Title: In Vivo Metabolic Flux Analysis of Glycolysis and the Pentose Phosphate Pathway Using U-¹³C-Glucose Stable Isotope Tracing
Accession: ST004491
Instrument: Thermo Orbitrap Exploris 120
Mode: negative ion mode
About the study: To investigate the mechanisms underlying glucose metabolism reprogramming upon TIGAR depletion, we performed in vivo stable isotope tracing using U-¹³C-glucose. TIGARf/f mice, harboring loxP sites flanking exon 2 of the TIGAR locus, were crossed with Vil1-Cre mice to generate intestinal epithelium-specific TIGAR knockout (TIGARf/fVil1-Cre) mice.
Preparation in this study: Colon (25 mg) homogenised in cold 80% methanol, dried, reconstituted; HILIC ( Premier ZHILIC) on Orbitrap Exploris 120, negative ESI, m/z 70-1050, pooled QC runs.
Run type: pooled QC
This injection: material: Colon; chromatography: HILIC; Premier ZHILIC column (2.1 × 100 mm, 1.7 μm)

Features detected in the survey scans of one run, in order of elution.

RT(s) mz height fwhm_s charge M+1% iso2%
450 141.0169 3.4e5 7 - - -
451 117.9287 3.9e5 6 - - -
453 120.0315 8.8e5 8 - - -
454 93.0207 4.4e5 4 - - -
454 141.0169 3.3e5 3 - - -
456 93.0206 4.5e5 5 - - -
456 141.0169 3.5e5 5 - - -
459 120.0315 8.8e5 2 - - -
459 89.0244 3.4e5 2 - - -
459 117.9287 3.8e5 3 1 8 -
462 120.0315 8.6e5 3 - - -
462 89.0244 3.4e5 4 - - -
464 120.0315 8.5e5 3 - - -
465 141.0169 3.3e5 2 - - -
468 141.0169 3.3e5 3 - - -
469 89.0244 3.2e5 5 - - -
470 93.0206 4.4e5 4 - - -
472 89.0244 3.1e5 2 - - -
472 141.0169 3.3e5 2 - - -
474 117.9287 3.6e5 7 - - -
475 120.0315 8.6e5 9 - - -
475 89.0244 3.1e5 3 - - -
478 93.0206 4.4e5 6 - - -
479 93.0207 4.2e5 2 - - -
482 120.0315 8.6e5 6 - - -
482 93.0206 4.3e5 2 - - -
484 89.0244 2.9e5 5 - - -
484 120.0315 8.7e5 5 - - -
484 141.0169 3.4e5 15 - - -
485 93.0206 4.5e5 5 - - -
489 93.0206 4.4e5 3 - - -
489 117.9287 3.5e5 11 - - -
489 120.0315 8.8e5 3 - - -
493 116.9286 2.9e6 3 - - -
495 93.0206 4.4e5 6 - - -
496 89.0244 2.7e5 5 - - -
496 120.0315 8.7e5 5 - - -
499 141.0169 3.2e5 3 - - -
499 117.9287 3.3e5 3 - - -
502 117.9287 3.4e5 4 - - -
504 120.0315 8.8e5 4 - - -
505 93.0206 4.5e5 6 - - -
507 117.9287 3.2e5 6 - - -
508 120.0315 8.9e5 5 - - -
508 85.0043 3.0e5 49 - - -
509 93.0206 4.5e5 3 - - -
512 117.9287 3.2e5 8 1 8 -
516 120.0315 8.8e5 8 - - -
521 120.0315 8.9e5 2 - - -
521 117.9287 3.1e5 2 - - -
524 117.9287 3.2e5 6 - - -
524 141.0169 2.8e5 6 - - -
525 93.0206 4.6e5 6 - - -
528 120.0315 9.0e5 2 - - -
529 117.9287 3.1e5 5 1 8 -
529 141.0169 2.8e5 5 - - -
533 93.0206 4.7e5 4 - - -
535 120.0315 9.2e5 2 - - -
535 93.0206 4.6e5 3 - - -
535 117.9287 3.0e5 3 1 8 -
535 141.0169 2.8e5 3 - - -
537 120.0315 9.1e5 4 - - -
539 93.0206 4.6e5 3 - - -
542 117.9287 3.0e5 2 - - -
543 120.0315 9.4e5 4 - - -
545 120.0315 9.1e5 3 - - -
545 117.9287 3.0e5 4 - - -
546 85.0043 2.8e5 13 1 2 -
547 93.0206 4.7e5 5 - - -
550 120.0315 9.3e5 7 - - -
551 93.0206 4.7e5 3 - - -
551 117.9287 2.9e5 7 1 9 -
555 117.9287 2.9e5 3 1 8 -
557 93.0207 4.6e5 3 - - -
559 120.0315 9.4e5 3 - - -
560 93.0206 4.7e5 9 - - -
560 85.0043 2.9e5 6 - - -
561 117.9287 3.0e5 6 1 8 -
563 120.0315 9.1e5 3 - - -
565 93.0206 4.7e5 5 - - -
566 117.9287 2.8e5 3 - - -
569 117.9287 2.9e5 2 - - -
570 146.9659 2.8e5 89 - - -
571 93.0206 5.7e5 4 - - -
573 93.0206 6.0e5 3 1 3 -
576 93.0206 5.9e5 2 - - -
579 120.0315 1.2e6 15 - - -
579 93.0206 6.3e5 3 - - -
581 93.0205 6.1e5 1 - - -
581 120.0314 1.1e6 2 - - -
582 93.0206 6.0e5 2 - - -
585 120.0315 1.2e6 5 - - -
586 93.0206 6.2e5 3 - - -
588 93.0206 6.0e5 3 - - -
596 93.0206 6.1e5 2 - - -
